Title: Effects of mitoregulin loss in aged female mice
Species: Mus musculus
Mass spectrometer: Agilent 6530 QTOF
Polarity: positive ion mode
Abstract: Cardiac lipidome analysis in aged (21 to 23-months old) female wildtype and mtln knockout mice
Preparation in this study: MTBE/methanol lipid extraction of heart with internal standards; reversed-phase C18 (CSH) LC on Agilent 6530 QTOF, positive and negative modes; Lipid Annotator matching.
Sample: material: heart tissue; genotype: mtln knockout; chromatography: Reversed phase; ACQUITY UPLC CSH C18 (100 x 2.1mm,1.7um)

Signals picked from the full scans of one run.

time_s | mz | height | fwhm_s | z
481 | 791.592 | 9.9e3 | 4 | -
481 | 798.094 | 7.4e3 | 6 | 1
481 | 780.575 | 7.0e3 | 5 | -
481 | 844.622 | 6.0e3 | 9 | 1
481 | 1190.389 | 3.3e3 | 4 | 2
481 | 1201.379 | 2.1e3 | 4 | 2
481 | 1504.133 | 8.1e3 | 6 | 1
481 | 873.703 | 3.6e3 | 6 | -
481 | 1642.172 | 2.4e3 | 21 | 1
482 | 1634.208 | 2.4e4 | 5 | 1
482 | 1592.156 | 4.1e3 | 14 | 1
482 | 1640.162 | 3.0e3 | 7 | -
482 | 1609.177 | 2.7e3 | 7 | -
482 | 1638.190 | 2.5e3 | 6 | -
482 | 1660.210 | 2.0e3 | 5 | 1
482 | 828.583 | 2.0e3 | 5 | 1
483 | 1577.137 | 9.5e3 | 5 | -
483 | 1567.140 | 2.2e3 | 17 | -
483 | 872.606 | 2.1e3 | 11 | -
483 | 659.980 | 2.1e3 | 26 | -
483 | 564.535 | 7.9e3 | 7 | 1
483 | 1531.175 | 2.5e3 | 10 | -
484 | 1616.161 | 1.4e4 | 6 | 1
484 | 698.593 | 4.4e3 | 6 | 1
485 | 1560.101 | 2.4e4 | 7 | 1
485 | 738.544 | 1.2e4 | 6 | 1
485 | 658.541 | 7.1e3 | 8 | -
485 | 1486.095 | 6.8e3 | 6 | 1
485 | 874.634 | 3.0e3 | 4 | 1
485 | 772.595 | 1.3e4 | 7 | -
485 | 770.909 | 5.3e3 | 3 | -
485 | 1528.130 | 4.2e3 | 9 | 1
486 | 608.526 | 2.0e4 | 7 | 1
486 | 758.581 | 1.7e4 | 14 | 1
486 | 1558.095 | 1.5e4 | 7 | 1
486 | 764.558 | 1.4e4 | 5 | 1
486 | 855.658 | 1.1e4 | 7 | -
486 | 869.674 | 9.6e3 | 7 | -
486 | 856.644 | 6.8e3 | 4 | -
486 | 703.573 | 2.2e3 | 20 | 1
486 | 627.536 | 2.2e3 | 6 | 1
486 | 632.527 | 2.0e3 | 6 | 1
487 | 1512.105 | 5.9e3 | 9 | 1
487 | 1516.130 | 3.0e3 | 6 | 1
487 | 754.603 | 2.8e3 | 11 | -
487 | 881.674 | 2.1e3 | 6 | 1
487 | 1534.132 | 2.0e3 | 15 | 1
488 | 684.557 | 1.3e4 | 5 | 1
488 | 1575.122 | 4.5e3 | 4 | -
488 | 831.576 | 3.0e3 | 16 | -
488 | 624.421 | 2.4e3 | 6 | 2
488 | 797.618 | 2.4e4 | 6 | 1
488 | 846.636 | 9.4e3 | 7 | 1
488 | 816.567 | 7.6e3 | 4 | -
488 | 1542.125 | 3.6e3 | 9 | -
488 | 740.555 | 3.1e3 | 5 | 1
488 | 151.096 | 2.7e3 | 14 | -
488 | 391.287 | 2.5e3 | 11 | 1
489 | 842.610 | 5.6e3 | 6 | 1
489 | 186.058 | 3.0e3 | 11 | -
489 | 659.508 | 2.3e3 | 4 | -
490 | 130.158 | 2.6e4 | 14 | 1
490 | 1630.174 | 5.3e3 | 6 | 1
490 | 1626.153 | 3.5e3 | 5 | 1
490 | 885.617 | 2.4e3 | 4 | -
490 | 390.312 | 2.3e3 | 18 | 2
490 | 841.624 | 2.2e3 | 9 | -
490 | 517.890 | 2.2e3 | 17 | 2
490 | 858.598 | 3.0e4 | 4 | 1
490 | 1672.219 | 6.0e3 | 4 | 1
490 | 300.202 | 4.2e3 | 15 | -
490 | 874.580 | 3.6e3 | 4 | -
490 | 1624.198 | 3.4e3 | 4 | -
490 | 1646.196 | 2.6e3 | 5 | 1
490 | 559.518 | 2.4e3 | 3 | -
490 | 1670.203 | 2.1e3 | 5 | 1
491 | 1648.217 | 5.5e3 | 4 | 1
492 | 1431.000 | 9.6e3 | 5 | 1
492 | 1544.105 | 9.1e3 | 6 | 1
492 | 1610.167 | 3.4e3 | 7 | 1
492 | 1499.062 | 3.2e3 | 6 | 1
492 | 1587.154 | 2.4e3 | 10 | -
492 | 1455.000 | 2.2e3 | 9 | 1
492 | 1634.160 | 2.0e3 | 4 | 1
493 | 1612.165 | 1.6e4 | 6 | 1
493 | 1489.118 | 2.6e3 | 5 | 1
493 | 1428.020 | 8.9e3 | 11 | 1
493 | 1550.137 | 2.9e3 | 10 | 1
493 | 1496.126 | 2.2e3 | 8 | -
494 | 1520.107 | 2.3e4 | 6 | 1
494 | 1406.999 | 1.7e4 | 6 | 1
494 | 1221.962 | 1.1e4 | 6 | 1
494 | 1588.163 | 1.0e4 | 7 | 1
494 | 1425.002 | 7.0e3 | 9 | 1
494 | 1568.110 | 3.1e3 | 9 | 1
494 | 950.736 | 2.5e3 | 14 | -
494 | 607.393 | 2.0e3 | 7 | 1
495 | 682.694 | 2.1e4 | 8 | -
495 | 1370.955 | 1.7e4 | 9 | 1
495 | 766.921 | 8.5e3 | 9 | -
495 | 682.807 | 8.0e3 | 6 | -
495 | 1384.966 | 2.5e3 | 7 | 1
495 | 766.799 | 2.3e4 | 8 | -
495 | 1363.855 | 9.3e3 | 8 | 1
495 | 723.543 | 3.7e3 | 4 | -
495 | 829.677 | 2.7e3 | 11 | 1
495 | 1528.109 | 2.6e3 | 8 | 1
496 | 1398.987 | 1.1e4 | 9 | 1
496 | 1427.015 | 1.1e4 | 10 | -
496 | 707.493 | 5.9e3 | 13 | -
496 | 1460.988 | 5.1e3 | 9 | 1
496 | 877.677 | 2.9e3 | 11 | 1
496 | 1465.013 | 2.3e3 | 6 | 1
497 | 782.572 | 2.6e4 | 33 | 1
497 | 1582.125 | 7.8e3 | 6 | 1
497 | 1237.814 | 4.5e3 | 8 | 1
497 | 1469.015 | 3.8e3 | 6 | 1
497 | 1465.025 | 2.3e3 | 8 | 1
497 | 1559.131 | 2.1e3 | 9 | -
497 | 1296.985 | 2.0e3 | 7 | 1
498 | 1579.130 | 4.0e3 | 6 | -
498 | 1574.097 | 3.2e3 | 7 | 1
498 | 1600.160 | 3.1e3 | 6 | 1
498 | 716.513 | 4.8e3 | 7 | 2
498 | 733.607 | 2.6e3 | 10 | -
500 | 798.547 | 2.5e4 | 12 | 1
500 | 1301.941 | 7.3e3 | 7 | 1
500 | 1062.792 | 5.2e3 | 16 | 1
500 | 848.506 | 4.7e3 | 9 | 1
500 | 694.497 | 2.0e3 | 14 | 1
500 | 763.568 | 8.8e3 | 12 | -
500 | 550.629 | 8.2e3 | 7 | 1
500 | 531.902 | 7.5e3 | 12 | 2
500 | 846.609 | 5.3e3 | 9 | 1
500 | 723.527 | 4.7e3 | 9 | -
501 | 698.593 | 3.4e3 | 7 | 1
502 | 701.410 | 1.8e4 | 6 | 1
502 | 639.496 | 4.4e3 | 8 | 1
502 | 872.614 | 2.5e3 | 4 | 1
502 | 552.536 | 2.1e3 | 6 | 1
503 | 999.635 | 7.8e3 | 7 | 1
503 | 857.588 | 5.3e3 | 12 | -
503 | 828.561 | 5.0e3 | 12 | 1
503 | 676.529 | 5.3e3 | 7 | -
504 | 785.585 | 3.7e3 | 14 | -
504 | 517.889 | 2.2e3 | 18 | 2
505 | 797.621 | 2.8e4 | 9 | -
505 | 856.584 | 1.0e4 | 10 | -
505 | 756.564 | 2.1e3 | 17 | -
505 | 432.241 | 1.9e3 | 6 | -
505 | 832.587 | 9.9e3 | 16 | 1
505 | 844.620 | 2.9e3 | 9 | 1
505 | 742.601 | 1.9e3 | 8 | -
506 | 816.554 | 2.3e4 | 6 | 1
506 | 679.470 | 6.7e3 | 5 | -
506 | 1588.134 | 4.6e3 | 6 | 1
506 | 831.655 | 4.4e3 | 7 | -
506 | 881.673 | 2.7e3 | 5 | 1
506 | 391.285 | 2.5e3 | 9 | 1
506 | 1611.129 | 2.2e3 | 6 | 1
506 | 390.312 | 2.1e3 | 43 | 2
506 | 895.689 | 2.0e3 | 7 | 1
508 | 860.614 | 2.3e4 | 6 | 1
508 | 804.606 | 5.6e3 | 11 | 1
508 | 724.527 | 3.7e3 | 7 | 1
508 | 876.595 | 2.8e3 | 6 | 1
508 | 1632.178 | 2.3e3 | 4 | 1
508 | 884.614 | 1.6e4 | 6 | 1
508 | 900.587 | 1.9e3 | 7 | 1
509 | 888.647 | 1.2e4 | 7 | 1
509 | 830.571 | 4.7e3 | 30 | -
509 | 1546.127 | 3.5e3 | 4 | 1
510 | 774.572 | 1.5e4 | 6 | -
510 | 775.565 | 7.4e3 | 6 | -
510 | 689.512 | 3.6e3 | 7 | 1
510 | 1590.172 | 2.7e3 | 6 | 1
510 | 1614.175 | 2.2e3 | 6 | -
510 | 1504.110 | 2.9e3 | 6 | 1
510 | 853.675 | 2.3e3 | 3 | 1
510 | 1555.172 | 2.3e3 | 5 | 1
510 | 1616.184 | 2.3e3 | 6 | 1
511 | 783.595 | 1.9e4 | 7 | -
511 | 1007.640 | 1.1e4 | 6 | 1
511 | 1511.181 | 7.6e3 | 5 | 1
511 | 1530.134 | 3.6e3 | 6 | 1
511 | 1621.237 | 2.2e3 | 4 | -
511 | 1576.155 | 1.9e3 | 10 | -
512 | 1537.190 | 6.7e3 | 6 | 1
512 | 732.579 | 3.6e3 | 16 | 1
512 | 1597.221 | 2.8e3 | 10 | 1
512 | 1565.179 | 2.3e3 | 14 | -
512 | 865.649 | 1.6e4 | 11 | 1
512 | 1518.260 | 7.1e3 | 5 | 1
512 | 1514.153 | 5.5e3 | 6 | 1
512 | 303.181 | 5.2e3 | 7 | 1
512 | 569.333 | 3.7e3 | 8 | 1
512 | 767.379 | 3.0e3 | 8 | 1
513 | 1521.230 | 1.4e4 | 5 | 1
513 | 751.408 | 8.9e3 | 6 | 1
513 | 746.452 | 8.0e3 | 6 | 1
513 | 1540.180 | 7.1e3 | 8 | 1
513 | 427.252 | 4.0e3 | 7 | 1
513 | 1546.186 | 3.3e3 | 6 | -
513 | 783.106 | 2.3e3 | 6 | 1
514 | 1524.201 | 1.0e4 | 6 | 1
514 | 1558.184 | 2.2e3 | 9 | 1
514 | 751.840 | 1.9e3 | 5 | 3
515 | 914.658 | 1.9e3 | 6 | -
515 | 705.570 | 1.9e3 | 7 | -
515 | 1566.183 | 4.8e3 | 8 | 1
515 | 1569.205 | 4.5e3 | 11 | -
515 | 796.110 | 2.5e3 | 8 | 1
516 | 1550.212 | 2.7e4 | 6 | 1
516 | 1547.239 | 1.4e4 | 7 | 1
516 | 1572.197 | 5.4e3 | 8 | -
516 | 798.096 | 2.5e3 | 4 | -
517 | 850.632 | 2.8e4 | 8 | 1
517 | 1180.406 | 2.1e3 | 6 | 2
517 | 1589.194 | 2.7e3 | 12 | 1
517 | 1584.716 | 2.1e3 | 6 | 1
518 | 793.585 | 6.9e3 | 8 | -
518 | 372.282 | 5.0e3 | 6 | 2
518 | 1622.223 | 3.9e3 | 11 | 1
518 | 1568.187 | 3.3e3 | 11 | -
518 | 1581.199 | 2.9e3 | 11 | 1
518 | 745.575 | 2.9e3 | 9 | -
518 | 1598.716 | 2.5e3 | 7 | 1
518 | 731.587 | 2.4e3 | 14 | -
518 | 1594.193 | 2.3e3 | 13 | 1
519 | 792.607 | 2.7e4 | 7 | -
519 | 1599.232 | 1.9e4 | 7 | 1
519 | 1598.207 | 1.4e4 | 8 | -
519 | 790.969 | 1.3e4 | 4 | -
519 | 799.611 | 1.1e4 | 9 | 2
519 | 371.283 | 1.0e4 | 6 | 2
519 | 889.734 | 5.3e3 | 10 | 1
519 | 875.717 | 4.2e3 | 11 | -
519 | 801.109 | 3.0e3 | 9 | -
519 | 1586.205 | 2.9e3 | 8 | 1
519 | 876.710 | 2.5e3 | 4 | -
519 | 1621.232 | 2.1e3 | 11 | -
519 | 798.108 | 2.1e3 | 6 | -
519 | 1196.418 | 1.9e3 | 8 | 2
520 | 1573.250 | 1.2e4 | 5 | 1
520 | 755.578 | 6.5e3 | 8 | 1
520 | 1193.415 | 3.8e3 | 7 | 2
520 | 916.471 | 3.7e3 | 16 | 1
520 | 1013.714 | 2.7e3 | 7 | 1
520 | 1538.150 | 2.4e3 | 7 | 1
520 | 811.103 | 7.5e3 | 6 | -
520 | 1516.165 | 6.5e3 | 6 | 1
520 | 684.203 | 3.1e3 | 7 | 1
520 | 572.403 | 2.6e3 | 5 | 3
520 | 1202.916 | 2.0e3 | 9 | 2
521 | 833.647 | 1.3e4 | 14 | -
521 | 798.610 | 6.6e3 | 19 | -
521 | 1584.204 | 3.9e3 | 9 | 1
521 | 858.098 | 3.1e3 | 6 | 2
521 | 1607.196 | 1.9e3 | 9 | 1
522 | 826.586 | 1.4e4 | 14 | 1
522 | 673.491 | 5.3e3 | 20 | 2
522 | 1625.216 | 2.1e3 | 18 | 1
522 | 1610.209 | 2.1e3 | 11 | 1
522 | 820.588 | 2.7e4 | 6 | 1
522 | 634.541 | 1.1e4 | 6 | 1
522 | 794.606 | 6.8e3 | 8 | -
522 | 1007.606 | 6.4e3 | 7 | 1
522 | 584.525 | 5.3e3 | 7 | 1
522 | 986.549 | 2.4e3 | 21 | 1
522 | 696.649 | 1.9e3 | 8 | 1
523 | 807.620 | 2.6e4 | 7 | 1
523 | 818.591 | 4.7e3 | 4 | 1
523 | 809.119 | 2.9e3 | 11 | -
523 | 1604.223 | 2.6e3 | 8 | 1
523 | 771.579 | 2.5e3 | 6 | -
523 | 908.577 | 2.1e3 | 12 | 1
524 | 823.618 | 5.8e3 | 12 | -
524 | 842.579 | 2.8e3 | 5 | 1
524 | 868.564 | 2.5e3 | 8 | 1
525 | 878.587 | 6.7e3 | 14 | 1
525 | 960.495 | 2.8e3 | 9 | 1
525 | 639.497 | 2.7e3 | 8 | 1
525 | 1453.117 | 4.4e3 | 5 | 1
525 | 860.615 | 4.3e3 | 10 | 1
525 | 895.576 | 3.9e3 | 9 | 1
525 | 1204.781 | 2.3e3 | 5 | 1
526 | 660.557 | 2.9e4 | 7 | 1
526 | 824.111 | 2.4e3 | 8 | 1
526 | 886.628 | 2.2e3 | 7 | 1
527 | 828.567 | 4.8e3 | 22 | 1
527 | 730.576 | 4.5e3 | 6 | -
527 | 852.599 | 3.5e3 | 6 | 1
527 | 804.587 | 3.1e3 | 9 | 1
527 | 819.598 | 2.1e3 | 5 | -
527 | 665.511 | 1.9e4 | 6 | 1
528 | 720.556 | 1.3e4 | 7 | 1
528 | 1231.051 | 3.1e3 | 5 | 1
528 | 1376.140 | 2.8e3 | 6 | 1
529 | 854.664 | 7.8e3 | 9 | 1
529 | 685.436 | 4.4e3 | 14 | 1
529 | 604.507 | 3.9e3 | 6 | -
530 | 588.533 | 2.7e4 | 6 | 1
530 | 686.573 | 1.4e4 | 6 | 1
530 | 653.656 | 9.5e3 | 6 | 1
530 | 548.541 | 7.4e3 | 6 | 1
530 | 667.672 | 5.5e3 | 7 | 1
530 | 1154.073 | 4.6e3 | 4 | 1
530 | 708.510 | 4.6e3 | 10 | -
530 | 668.671 | 2.5e3 | 8 | -
530 | 1258.063 | 2.5e3 | 3 | -
530 | 691.530 | 1.5e4 | 7 | 1
530 | 808.590 | 1.2e4 | 14 | -
530 | 707.502 | 5.6e3 | 6 | -
530 | 222.112 | 3.8e3 | 124 | -
530 | 872.647 | 3.7e3 | 9 | 1
530 | 801.577 | 2.3e3 | 6 | -
531 | 846.636 | 9.3e3 | 8 | 1
531 | 856.586 | 6.6e3 | 28 | 1
531 | 776.605 | 6.6e3 | 6 | -
531 | 639.638 | 2.4e3 | 4 | 1
531 | 1403.116 | 2.1e3 | 7 | 1
531 | 705.569 | 2.0e3 | 6 | 1
532 | 761.644 | 1.5e4 | 6 | -
532 | 840.644 | 1.3e4 | 18 | 1
532 | 1181.039 | 1.2e4 | 5 | 1
532 | 538.521 | 3.1e3 | 6 | 1
532 | 625.623 | 2.1e3 | 7 | 1
532 | 756.628 | 4.8e3 | 6 | 1
533 | 631.471 | 3.0e4 | 6 | 1
533 | 1208.008 | 1.9e4 | 4 | 1
534 | 717.563 | 1.2e4 | 6 | 1
534 | 768.555 | 1.0e4 | 9 | 1
534 | 852.632 | 3.3e3 | 9 | -
534 | 692.613 | 2.8e3 | 7 | -
535 | 712.607 | 4.0e3 | 9 | 1
535 | 1207.055 | 6.0e3 | 4 | -
536 | 1235.029 | 1.4e4 | 4 | 1
536 | 877.653 | 2.6e3 | 11 | -
536 | 100.112 | 2.1e3 | 42 | -
537 | 1024.732 | 2.0e4 | 6 | 1
537 | 512.871 | 2.0e4 | 6 | 2
537 | 614.549 | 1.6e4 | 7 | -
537 | 1233.069 | 1.3e4 | 6 | -
537 | 679.671 | 7.5e3 | 7 | 1
537 | 574.553 | 5.4e3 | 6 | 1
537 | 693.684 | 4.3e3 | 6 | 1
537 | 719.630 | 2.6e3 | 6 | -
537 | 709.509 | 2.4e3 | 17 | -
537 | 630.524 | 2.0e3 | 8 | -
538 | 664.587 | 7.1e3 | 8 | 1
538 | 812.621 | 7.1e3 | 16 | -
538 | 706.635 | 6.3e3 | 6 | 1
538 | 793.589 | 4.7e3 | 9 | -
538 | 619.534 | 3.8e3 | 6 | 1
538 | 644.520 | 3.5e3 | 6 | -
538 | 720.643 | 3.1e3 | 7 | -
539 | 831.692 | 1.6e4 | 7 | 1
539 | 874.668 | 1.4e4 | 7 | 1
539 | 828.643 | 1.0e4 | 8 | 1
539 | 833.612 | 8.6e3 | 8 | -
539 | 813.676 | 7.9e3 | 7 | -
539 | 805.673 | 6.6e3 | 5 | -
539 | 794.595 | 3.9e3 | 10 | -
539 | 601.521 | 3.1e3 | 6 | 1
539 | 898.723 | 3.0e3 | 8 | 1
539 | 666.795 | 2.7e3 | 6 | 3
539 | 776.628 | 1.7e4 | 8 | -
539 | 777.621 | 7.2e3 | 8 | -
539 | 1414.154 | 5.4e3 | 6 | 1
539 | 896.646 | 2.2e3 | 8 | 1
540 | 848.651 | 1.3e4 | 8 | 1
540 | 660.549 | 6.3e3 | 6 | 1
540 | 870.633 | 2.3e3 | 11 | 1
541 | 543.724 | 2.1e3 | 8 | 3
542 | 665.511 | 6.6e3 | 6 | -
542 | 815.085 | 2.9e3 | 11 | 1
542 | 432.247 | 1.9e3 | 32 | -
543 | 815.080 | 2.6e3 | 13 | -
545 | 772.615 | 1.0e4 | 7 | -
545 | 824.622 | 8.1e3 | 8 | -
545 | 829.649 | 2.6e3 | 7 | -
545 | 1229.051 | 2.5e3 | 7 | 1
545 | 644.591 | 2.2e3 | 6 | 1
545 | 858.598 | 2.0e3 | 15 | -
546 | 829.564 | 2.7e3 | 7 | -
547 | 826.575 | 2.8e4 | 6 | 1
547 | 821.650 | 2.0e4 | 7 | 1
547 | 830.604 | 1.2e4 | 6 | -
547 | 891.691 | 3.3e3 | 7 | 1
547 | 770.603 | 3.2e3 | 9 | 1
547 | 905.708 | 2.5e3 | 7 | 1
547 | 852.600 | 2.5e3 | 4 | -
547 | 748.622 | 2.7e4 | 7 | 1
547 | 610.541 | 2.4e4 | 8 | 1
547 | 605.585 | 1.9e4 | 6 | 1
547 | 780.592 | 1.6e4 | 7 | 1
547 | 626.515 | 8.4e3 | 8 | 1
547 | 1198.088 | 4.6e3 | 6 | 1
547 | 1608.172 | 2.2e3 | 5 | 1
548 | 568.570 | 9.9e3 | 6 | 1
